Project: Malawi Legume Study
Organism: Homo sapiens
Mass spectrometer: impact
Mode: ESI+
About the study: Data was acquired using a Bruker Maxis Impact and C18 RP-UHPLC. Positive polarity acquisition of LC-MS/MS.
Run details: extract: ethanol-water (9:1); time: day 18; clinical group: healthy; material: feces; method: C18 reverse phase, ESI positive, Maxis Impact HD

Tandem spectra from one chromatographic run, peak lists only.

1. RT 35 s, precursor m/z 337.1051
mz,intensity
337.1046,100
120.0796,14
210.0871,13
127.0869,12
181.0846,10
229.1213,10
176.0796,10
248.9558,9
136.0753,9
115.0562,9

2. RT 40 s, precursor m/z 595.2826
mz,intensity
449.2245,100
246.1456,56
204.0866,27
595.2839,26
144.0707,12
450.2135,11
247.1564,9
126.0534,9
188.1095,8
228.1366,8

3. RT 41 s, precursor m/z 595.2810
mz,intensity
449.2259,100
595.2785,57
246.1476,43
450.2265,40
204.0879,31
126.0542,28
229.1209,22
187.1095,19
212.0920,15
200.1362,11

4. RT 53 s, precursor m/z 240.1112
mz,intensity
240.1082,100
223.0803,89
198.0886,56
195.1236,12
138.0686,11
156.0786,10
170.9951,9
210.0861,9
199.0937,9
176.0664,9

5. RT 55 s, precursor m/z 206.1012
mz,intensity
188.0717,100
146.0604,42
189.0752,14
118.0646,13
144.0795,10
159.0932,9
143.0736,6
132.0824,5
170.0601,4
147.0646,3

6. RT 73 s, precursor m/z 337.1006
mz,intensity
331.2125,100
176.1005,59
182.9887,56
304.0567,56
190.9196,54
272.0197,54
229.1122,51
208.0437,44
209.0289,44
245.0369,44

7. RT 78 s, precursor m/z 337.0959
mz,intensity
161.0116,100
331.2300,98
258.7184,76
300.8969,67
302.9761,67
331.1092,65
107.0878,61
213.0575,61
116.0383,59
171.0310,59

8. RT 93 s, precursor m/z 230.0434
mz,intensity
230.0451,100
177.0049,13
227.0393,13
85.0995,12
116.0758,11
149.0191,11
184.9173,11
217.9937,11
86.0950,8
178.9625,7

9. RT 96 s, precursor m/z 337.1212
mz,intensity
146.0586,100
282.0320,73
198.0975,63
335.0858,63
215.0809,62
223.9501,60
228.0172,58
259.8200,56
315.0350,56
278.8929,54

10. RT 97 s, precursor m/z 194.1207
mz,intensity
194.1173,100
135.0416,18
158.0255,13
172.9724,10
134.8912,7
188.9786,7
134.9315,5
164.0052,5

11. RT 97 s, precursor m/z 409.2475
mz,intensity
409.2497,100
215.1378,22
312.1918,22
98.0556,7
127.0569,7
126.0533,6
109.1018,6
195.1124,5
205.1059,5
357.0254,5

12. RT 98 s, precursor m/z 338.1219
mz,intensity
331.2206,100
134.9668,77
271.0416,62
324.9020,62
184.0400,57
294.9186,55
325.0948,55
290.9349,53
176.0454,49
190.9764,47

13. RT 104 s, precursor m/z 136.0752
mz,intensity
136.0763,100
88.0203,11
97.0237,11
113.0172,9
117.9578,8
105.0338,7

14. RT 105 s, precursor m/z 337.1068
mz,intensity
337.1061,100
86.0967,10
120.0824,9
268.0753,8
186.0390,8
208.0963,7
335.1113,6
292.1045,6
316.0768,6
200.9814,6

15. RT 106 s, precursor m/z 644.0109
mz,intensity
644.0068,100
358.0312,11
199.0442,10
494.2661,10
628.3470,10
451.0108,10
503.0249,9
335.1555,9
449.0703,8
347.1301,8

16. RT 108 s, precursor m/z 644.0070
mz,intensity
644.0074,100
554.3043,14
435.8782,11
622.0327,10
430.1595,10
558.7483,10
557.4865,9
401.8119,9
460.4214,9
181.1009,8

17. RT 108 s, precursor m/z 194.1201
mz,intensity
194.1180,100
135.0470,14
113.0348,14
190.1218,14
92.0585,10
161.0412,10
89.0559,10
173.0392,10
97.9916,8
107.9548,8

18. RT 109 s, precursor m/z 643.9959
mz,intensity
492.3542,100
310.1717,79
463.0769,70
129.1079,59
536.1973,57
632.4108,57
580.7333,56
492.0153,52
397.4334,51
543.5656,51

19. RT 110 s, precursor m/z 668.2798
mz,intensity
319.1365,100
668.2798,68
522.2238,66
130.0644,39
302.1176,39
126.0540,32
523.2189,24
205.0938,21
622.0225,21
204.0817,17

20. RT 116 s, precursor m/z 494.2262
mz,intensity
494.2263,100
263.1055,39
362.1779,37
235.1098,19
347.0591,15
187.1051,14
354.3192,13
130.0518,13
215.1170,13
204.0831,13

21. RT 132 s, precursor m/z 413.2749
mz,intensity
187.1087,100
188.1112,19
291.1333,18
271.0295,11
335.9922,10
309.0981,9
171.0936,9
183.1487,9
198.0634,9
220.9346,8

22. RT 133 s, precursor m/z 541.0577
mz,intensity
271.0319,100
156.0124,56
272.0377,12
273.0299,8
108.0453,4
158.0063,3
79.0583,2
279.1384,2
157.0141,2
116.0279,2

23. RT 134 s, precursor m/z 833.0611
mz,intensity
293.0156,100
563.0439,16
295.0114,10
294.0187,9
311.0321,5
564.0381,5
271.0318,4
565.0207,3
562.9681,2
296.0095,2

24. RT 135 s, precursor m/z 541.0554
mz,intensity
271.0334,100
156.0119,82
272.0330,26
393.0642,15
293.0141,14
271.1211,14
437.1447,13
273.0215,12
165.0688,11
462.2255,11

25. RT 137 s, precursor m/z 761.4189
mz,intensity
761.4244,100
314.1714,41
217.1187,31
315.1737,19
252.1395,14
521.5785,13
561.0039,13
601.6317,13
448.2563,13
349.1894,12

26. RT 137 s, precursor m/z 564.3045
mz,intensity
187.1090,100
350.1788,54
564.3079,39
187.1444,31
136.0772,27
378.2053,23
215.1390,19
351.1722,14
337.0999,9
475.2651,8

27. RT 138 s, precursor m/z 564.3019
mz,intensity
187.1090,100
350.1729,39
564.3058,35
136.0758,34
187.1436,13
378.2035,10
188.1127,10
215.1368,9
237.1222,8
156.0789,6

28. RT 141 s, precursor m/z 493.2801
mz,intensity
493.2822,100
265.0818,22
75.0447,15
434.9543,14
155.1186,14
205.7679,13
436.4916,13
293.0878,12
229.2049,12
101.0732,11

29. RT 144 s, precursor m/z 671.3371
mz,intensity
671.3359,100
229.1506,23
443.1866,20
187.1086,16
623.1826,14
398.1808,12
230.1537,11
267.1070,11
213.1173,11
186.0751,11

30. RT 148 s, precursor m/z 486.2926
mz,intensity
229.1567,100
330.2052,25
486.2905,18
157.0982,17
230.1607,17
207.0632,15
468.3123,15
129.1041,14
215.1407,12
472.2027,10

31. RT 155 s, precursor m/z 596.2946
mz,intensity
596.2937,100
393.2149,34
186.0798,17
204.0913,17
373.1080,16
126.0564,15
424.4392,14
459.1609,14
252.0618,12
320.1301,12

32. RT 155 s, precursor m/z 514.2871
mz,intensity
514.2862,100
399.2218,96
286.1407,88
371.2315,61
229.1200,35
86.0958,34
353.2233,33
258.1467,28
400.2296,24
116.0733,17

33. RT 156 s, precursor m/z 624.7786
mz,intensity
622.0306,100
623.0327,19
540.0090,11
245.9362,4
558.0137,4
116.0719,4
287.9493,3
477.9948,3
331.9536,3
393.9721,3

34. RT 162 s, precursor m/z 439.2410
mz,intensity
147.0446,100
292.2037,88
439.2437,65
204.1016,60
275.1757,15
274.1935,13
203.1242,12
323.0855,11
119.0482,11
205.1051,11

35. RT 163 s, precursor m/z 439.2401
mz,intensity
292.2028,100
147.0442,80
439.2456,67
204.1011,50
275.1789,28
293.2063,22
201.0580,21
119.0504,19
148.0456,13
274.1911,11

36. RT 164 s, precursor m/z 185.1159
mz,intensity
185.1165,100
153.0209,13
156.9765,10
119.9612,9
143.9581,8
155.9716,8
160.9768,7
163.9418,7
118.9425,7
117.0374,6

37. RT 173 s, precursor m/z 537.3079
mz,intensity
537.3063,100
391.2639,32
147.0437,28
275.1731,28
86.0948,17
390.4424,16
458.9614,13
521.2305,12
358.6714,12
137.0983,11

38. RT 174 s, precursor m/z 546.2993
mz,intensity
215.1391,100
86.0967,22
216.1417,19
314.1567,11
544.2639,11
544.2246,10
396.9899,10
328.2190,10
204.0883,9
266.1495,9

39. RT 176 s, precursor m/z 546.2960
mz,intensity
215.1389,100
546.2938,29
314.1548,19
216.1497,19
177.0583,16
436.0172,14
199.0916,13
412.1334,13
504.9820,12
483.5909,11

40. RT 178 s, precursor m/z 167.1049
mz,intensity
84.9598,100
102.9725,28
125.9877,24
143.9975,22
167.1036,19
141.0329,10
162.0096,9
126.9981,8
121.0627,6
125.0720,5

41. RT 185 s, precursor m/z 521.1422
mz,intensity
177.0552,100
145.0271,34
178.0592,14
180.1032,11
117.0333,11
345.1165,10
265.1573,7
347.1205,6
337.1149,5
317.1384,5

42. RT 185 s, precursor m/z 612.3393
mz,intensity
187.1102,100
610.2991,15
504.8133,14
84.0455,13
225.1275,13
421.1824,13
237.1189,13
157.0619,12
603.3414,12
197.1243,12

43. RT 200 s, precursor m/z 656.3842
mz,intensity
656.3848,100
480.3574,49
282.2779,30
318.3023,24
319.3007,20
300.3031,14
652.8477,14
448.2182,12
575.1405,12
530.5707,11

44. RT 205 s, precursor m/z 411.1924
mz,intensity
177.0543,100
411.1957,53
235.1449,41
147.0427,30
265.1558,29
145.0288,17
291.1342,10
236.1519,10
261.1244,9
266.1607,6

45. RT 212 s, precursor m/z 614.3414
mz,intensity
229.1578,100
614.3431,23
230.1588,21
147.0418,15
500.2882,15
83.0477,13
120.0838,12
558.4744,12
437.4617,12
412.1977,11

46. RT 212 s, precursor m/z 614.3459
mz,intensity
229.1559,100
230.1581,34
576.5147,15
443.1107,14
612.2802,14
250.1174,12
388.6601,12
456.2835,12
468.1335,12
612.2301,12

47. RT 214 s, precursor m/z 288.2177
mz,intensity
85.0284,100
229.1339,80
95.0820,67
144.1010,64
230.1462,59
237.0995,47
121.0652,43
204.9987,40
205.1480,40
168.9832,39

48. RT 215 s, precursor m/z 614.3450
mz,intensity
229.1543,100
562.2846,17
394.9863,16
469.2951,14
548.8036,13
259.9230,13
315.6643,13
384.3665,12
83.0175,12
372.9251,12

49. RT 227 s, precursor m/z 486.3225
mz,intensity
486.3221,100
349.7758,16
484.2978,13
220.0206,12
395.3023,12
468.6768,12
280.0403,11
160.1164,10
413.0018,10
152.0556,9

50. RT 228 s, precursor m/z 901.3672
mz,intensity
901.3575,100
899.3377,9
345.0723,5
191.0093,5
171.0817,4
163.0447,4
719.3188,4
872.1775,4
122.0624,4
287.0915,4

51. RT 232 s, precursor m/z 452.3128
mz,intensity
452.3138,100
156.0819,30
450.2938,17
450.3152,15
401.2989,14
406.3106,14
353.2447,13
407.3069,13
193.1232,12
110.0699,12

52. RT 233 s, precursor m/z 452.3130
mz,intensity
452.3129,100
383.2984,14
406.3059,14
305.1601,10
139.0486,9
156.0784,8
129.0893,8
415.4514,7
445.7694,6
434.3127,6

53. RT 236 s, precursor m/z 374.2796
mz,intensity
355.2630,100
356.2666,34
374.2742,13
199.1495,11
133.1014,9
211.1490,9
245.1571,8
187.1514,6
161.1307,5
221.1574,5

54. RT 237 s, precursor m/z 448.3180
mz,intensity
448.3144,100
406.3042,8
93.0703,6
155.1011,6
154.0980,5
440.7252,4
385.0145,4
430.3169,4
136.0783,4
159.1075,4

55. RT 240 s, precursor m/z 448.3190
mz,intensity
448.3169,100
406.3035,26
110.0708,20
154.0995,14
197.0840,12
446.2896,10
151.9807,8
441.5310,8
75.9798,8
433.3282,7

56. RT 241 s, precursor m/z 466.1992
mz,intensity
466.2000,100
304.1122,15
269.1085,11
301.1291,11
143.0947,11
239.7782,11
318.1276,11
411.0083,10
193.1305,9
199.1004,9

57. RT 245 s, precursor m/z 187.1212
mz,intensity
187.1229,100
137.0716,11
163.0817,10
126.0558,8
126.9650,7
84.9598,6
123.1079,6
153.0194,5
163.1166,4
182.0154,4

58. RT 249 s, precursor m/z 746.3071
mz,intensity
583.2612,100
297.1261,87
584.2563,40
746.3170,35
298.1311,33
295.1293,10
459.1748,10
299.1409,9
420.2027,9
459.4329,8

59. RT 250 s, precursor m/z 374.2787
mz,intensity
355.2620,100
247.1688,60
356.2628,47
374.2793,46
133.1037,39
173.1343,35
172.1361,32
337.2451,26
175.1520,25
147.1166,24

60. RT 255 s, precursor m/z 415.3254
mz,intensity
214.1819,100
215.1841,16
415.3264,15
196.1709,14
101.0587,3
168.1760,3

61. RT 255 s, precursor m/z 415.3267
mz,intensity
214.1813,100
415.3277,28
215.1863,15
196.1694,8
112.0767,4
197.1729,2

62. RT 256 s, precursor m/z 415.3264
mz,intensity
214.1816,100
415.3245,24
215.1850,11
196.1704,8

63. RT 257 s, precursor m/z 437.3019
mz,intensity
437.3032,100
123.0550,17
141.0646,14
391.0228,8
253.2063,8
303.8313,7
330.0131,7
419.2859,7
91.0572,6
159.1257,6

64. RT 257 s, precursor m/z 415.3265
mz,intensity
214.1815,100
415.3275,26
215.1855,13
196.1706,8

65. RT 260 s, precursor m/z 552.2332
mz,intensity
529.2190,100
511.2061,50
413.2376,34
395.2288,24
431.2480,22
493.1944,17
530.2122,15
531.2097,13
512.2096,12
533.5705,11

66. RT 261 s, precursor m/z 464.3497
mz,intensity
464.3497,100
168.1153,16
408.3207,5
150.1036,3
389.3311,3
135.0807,3
392.3118,3
169.1146,2
395.0805,2
196.8183,2

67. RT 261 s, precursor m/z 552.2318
mz,intensity
529.2143,100
413.2365,40
511.2086,29
493.1936,27
414.2436,24
530.2199,20
494.1960,13
431.2473,11
395.2275,8
512.1996,8

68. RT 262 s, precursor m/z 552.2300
mz,intensity
529.2155,100
413.2384,39
530.2167,31
511.2029,28
395.2258,27
431.2502,23
493.1926,20
512.2081,12
414.2413,10
396.2299,7

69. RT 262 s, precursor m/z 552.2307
mz,intensity
529.2151,100
413.2379,83
530.2202,41
511.2047,39
431.2500,29
493.1973,29
395.2254,25
414.2428,15
432.2543,15
512.2037,12

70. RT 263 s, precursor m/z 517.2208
mz,intensity
514.3902,100
142.9391,98
515.3918,45
517.2247,32
144.9349,13
420.9114,12
513.9074,12
219.0291,12
218.9522,10
327.6592,10

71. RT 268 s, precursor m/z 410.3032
mz,intensity
410.3013,100
114.0663,64
355.2652,28
373.2744,21
392.2904,7
319.2303,7
356.2661,6
147.1151,6
408.2765,6
159.1211,6

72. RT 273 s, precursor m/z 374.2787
mz,intensity
355.2641,100
356.2685,30
374.2768,9
245.1558,8
239.1817,6
337.2527,6
254.2036,5
213.1645,5
145.1028,5
357.2725,5

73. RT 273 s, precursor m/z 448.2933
mz,intensity
152.0572,100
448.2976,92
430.2853,22
431.2837,14
135.0292,12
446.3196,10
150.0758,7
154.0442,6
153.0479,6
395.2996,6

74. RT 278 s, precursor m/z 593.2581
mz,intensity
180.1033,100
301.1536,77
303.1727,63
573.2747,38
343.1618,34
344.1721,29
302.1593,26
304.1732,24
555.2747,23
591.3150,23

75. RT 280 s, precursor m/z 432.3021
mz,intensity
432.2992,100
136.0627,92
430.3248,11
137.0630,9
137.0501,8
381.3118,6
339.2718,6
121.1011,5
185.1328,5
119.0397,4

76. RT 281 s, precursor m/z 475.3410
mz,intensity
475.3408,100
472.2974,17
373.0749,11
271.1466,11
295.8941,11
449.2590,11
452.5289,11
366.1874,10
332.8798,10
306.1351,9

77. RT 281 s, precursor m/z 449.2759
mz,intensity
153.0417,100
449.2797,50
279.2331,26
431.2720,22
154.0487,17
414.3009,15
154.0240,12
415.3126,10
110.0342,9
297.2521,9

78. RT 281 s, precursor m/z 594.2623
mz,intensity
180.1039,100
303.1714,53
468.2424,30
181.1076,25
301.1583,24
164.0692,18
511.1943,18
304.1801,17
493.1918,17
555.2670,16

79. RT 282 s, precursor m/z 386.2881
mz,intensity
386.2925,100
144.1036,17
384.2659,17
165.1650,16
255.2121,12
95.0856,10
299.1483,10
325.2196,9
292.1286,9
154.0827,9

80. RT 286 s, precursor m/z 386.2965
mz,intensity
386.2919,100
183.1741,10
95.0869,10
109.1012,10
165.1665,10
384.2774,7
327.2211,6
142.0126,6
335.2487,5
287.1303,5

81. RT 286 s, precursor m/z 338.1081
mz,intensity
338.1094,100
83.0765,35
276.9865,33
331.2208,30
257.1512,29
336.1677,29
287.1190,28
318.3266,28
190.9042,27
303.8382,27

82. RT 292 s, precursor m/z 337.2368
mz,intensity
337.2363,100
335.3103,1
140.0660,1
329.7019,1
292.0752,1
315.0481,1
182.9779,1
282.2395,1
269.1494,1
321.7722,1

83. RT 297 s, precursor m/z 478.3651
mz,intensity
478.3643,100
154.0976,12
95.0618,9
361.1141,9
351.1832,7
420.3444,6
436.3541,6
419.3330,6
421.8192,6
460.3539,6

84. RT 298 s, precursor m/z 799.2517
mz,intensity
641.2305,100
355.0887,31
642.2475,30
623.2153,18
753.1304,17
329.1116,13
546.5856,12
299.1358,12
381.0198,11
331.0952,11

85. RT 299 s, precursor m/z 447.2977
mz,intensity
151.0623,100
447.2939,92
429.2920,21
445.2583,12
152.0642,11
430.2153,10
341.0000,9
204.0889,8
363.6840,7
225.0794,7

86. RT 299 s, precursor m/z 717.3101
mz,intensity
299.1411,100
431.1828,31
300.1461,18
585.2785,10
586.2808,6
715.1566,5
432.1911,4
715.4647,4
282.2089,4
211.0890,4

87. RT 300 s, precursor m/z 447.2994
mz,intensity
447.2934,100
151.0624,91
429.2902,21
411.2956,18
281.9848,13
430.2802,12
372.0726,11
400.0815,11
440.8758,10
384.6974,10

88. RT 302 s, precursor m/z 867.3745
mz,intensity
453.1743,100
454.1646,18
437.1983,12
455.1697,8
497.0248,5
631.1436,5
307.1122,5
674.1447,5
565.3411,5
773.2722,5

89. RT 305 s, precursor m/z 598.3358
mz,intensity
208.0609,100
162.0549,73
355.2642,30
190.0503,22
337.2533,13
297.1211,12
298.1307,12
209.0647,12
312.1449,11
210.1146,9

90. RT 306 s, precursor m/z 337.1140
mz,intensity
313.0917,100
210.8935,67
304.1814,67
328.6725,61
274.7280,57
331.2202,57
291.0327,54
318.2221,54
187.0800,52
189.0026,52

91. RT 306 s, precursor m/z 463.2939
mz,intensity
167.0569,100
463.2933,87
445.2856,26
446.2894,11
297.2376,8
361.0990,7
322.1091,6
285.0221,6
172.0174,5
258.9206,5

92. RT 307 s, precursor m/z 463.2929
mz,intensity
167.0574,100
463.2924,87
445.2852,16
141.0663,11
446.2858,7
168.0622,5
279.2311,5
249.2702,4
175.1545,4
110.0378,4

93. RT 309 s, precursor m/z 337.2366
mz,intensity
337.2342,100
335.2249,7
313.2203,7
330.1694,7
149.1464,6
301.0223,6
303.0615,5
257.1617,5
275.1407,5
200.0208,5

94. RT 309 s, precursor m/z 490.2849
mz,intensity
279.2340,100
429.2073,23
194.0470,21
139.1145,20
297.2258,18
298.2410,17
447.2132,16
487.3307,15
466.2327,15
456.3557,14

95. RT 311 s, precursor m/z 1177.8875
mz,intensity
357.2807,100
785.5934,36
358.2841,24
786.5981,16
375.2910,12
787.6042,5
339.2708,4
359.2856,3
275.2023,2
376.2955,2

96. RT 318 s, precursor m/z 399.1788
mz,intensity
399.1801,100
383.3335,46
384.3366,12
147.1196,10
352.2299,7
187.1517,6
127.1099,6
215.1577,6
364.1901,6
109.1019,5

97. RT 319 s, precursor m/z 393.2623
mz,intensity
393.2667,100
85.0286,40
160.0132,27
148.0811,24
304.2676,23
208.0680,21
271.1519,21
213.1738,20
277.1565,20
328.7478,20

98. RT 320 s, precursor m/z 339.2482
mz,intensity
337.1057,100
339.2497,39
337.2271,25
320.1246,15
330.2314,13
337.0353,12
335.1380,12
203.0516,10
221.0222,10
321.1262,10

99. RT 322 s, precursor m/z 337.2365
mz,intensity
337.2345,100
132.9540,17
300.1770,16
210.9009,15
273.7070,13
335.2437,13
76.0406,12
300.9675,12
334.3489,12
232.9371,12

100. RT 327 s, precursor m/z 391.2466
mz,intensity
391.2488,100
85.0286,20
359.1789,18
333.2089,10
86.0979,9
189.1573,9
348.7018,9
341.0201,8
215.1333,8
389.3120,8

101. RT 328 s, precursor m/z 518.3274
mz,intensity
184.0743,100
518.3215,73
104.1092,28
125.0012,20
227.0456,8
426.1359,8
273.9144,8
186.9254,7
263.2371,7
245.2306,7

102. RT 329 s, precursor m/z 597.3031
mz,intensity
337.2750,100
338.2689,22
341.3094,17
177.0561,10
565.4863,8
595.3539,8
245.2267,8
500.8272,7
97.1018,7
335.2563,7

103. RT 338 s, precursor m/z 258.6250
mz,intensity
136.9340,100
246.9901,79
172.9546,65
190.9677,62
154.9435,61
228.9841,48
210.9663,29
121.0309,24
143.0718,22
242.9497,22

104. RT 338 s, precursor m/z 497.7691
mz,intensity
457.2358,100
439.2271,33
458.2371,31
195.0028,29
184.0767,26
478.3106,19
359.2520,19
473.2000,18
313.2699,18
495.3143,14

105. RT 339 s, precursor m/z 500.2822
mz,intensity
457.2381,100
458.2392,37
337.2755,23
473.1964,19
439.2220,17
498.3695,16
263.2414,13
313.2777,12
120.9623,11
457.1778,11

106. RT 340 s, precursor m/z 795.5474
mz,intensity
795.5477,100
299.1506,5
90.0805,4
220.0934,4
522.2849,4
420.1652,3
478.2950,3
729.2279,3
770.7316,3
232.9132,3

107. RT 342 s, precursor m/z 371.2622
mz,intensity
371.2589,100
85.0283,59
86.0323,41
287.1542,38
353.2184,32
246.9339,31
303.8772,31
298.0080,30
355.2787,30
339.2589,29

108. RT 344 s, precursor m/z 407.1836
mz,intensity
407.1858,100
405.1920,14
231.9665,11
206.2108,10
278.1076,10
285.8850,10
314.1173,8
130.0740,8
334.9055,8
176.8946,8

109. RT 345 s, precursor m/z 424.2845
mz,intensity
424.2800,100
353.2010,24
422.3313,21
252.2675,16
155.0052,14
406.2688,13
346.1129,12
407.2810,12
422.2719,12
113.1312,10

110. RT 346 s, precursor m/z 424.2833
mz,intensity
424.2801,100
252.2666,22
270.2819,11
350.2476,11
406.2706,9
422.3373,9
337.2770,8
411.6975,8
266.0109,7
304.1248,7

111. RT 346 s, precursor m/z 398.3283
mz,intensity
398.3315,100
396.3148,20
396.2928,16
246.9274,14
339.2488,13
346.1104,12
136.0663,11
356.7357,11
269.0395,10
85.0276,10

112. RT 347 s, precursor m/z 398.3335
mz,intensity
396.3019,100
266.1430,76
119.0866,74
139.0120,73
85.0264,71
396.8269,65
100.0806,63
297.2581,63
343.7149,63
346.1998,61

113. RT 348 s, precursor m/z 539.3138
mz,intensity
483.2476,100
104.1081,43
539.3192,32
337.2701,20
484.2422,12
184.0756,10
172.9538,9
395.3540,9
247.0859,9
423.2487,9

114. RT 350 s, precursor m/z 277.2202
mz,intensity
277.2177,100
184.0730,94
104.1080,53
154.9410,48
228.9795,40
162.9505,35
180.9576,27
112.9888,25
198.9689,24
105.0688,22

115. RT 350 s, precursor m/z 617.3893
mz,intensity
617.3941,100
245.9386,32
539.9984,22
558.0210,20
475.9948,15
313.2670,14
373.9698,13
277.0986,12
247.9343,12
287.9418,12

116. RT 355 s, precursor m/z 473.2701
mz,intensity
433.2323,100
313.2769,41
470.3342,22
415.2331,15
228.9736,15
314.2806,15
434.2462,14
136.9275,11
449.1953,11
145.9983,9

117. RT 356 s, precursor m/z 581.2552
mz,intensity
270.1172,100
381.1164,60
130.0168,43
186.0239,24
383.1144,19
452.2471,18
271.1212,17
382.1185,14
132.0138,10
467.2159,10

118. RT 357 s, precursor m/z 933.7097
mz,intensity
635.4573,100
355.2174,96
337.2071,52
636.4608,42
356.2213,17
338.2095,10
319.1960,9
343.2232,9
373.2273,9
637.4631,9
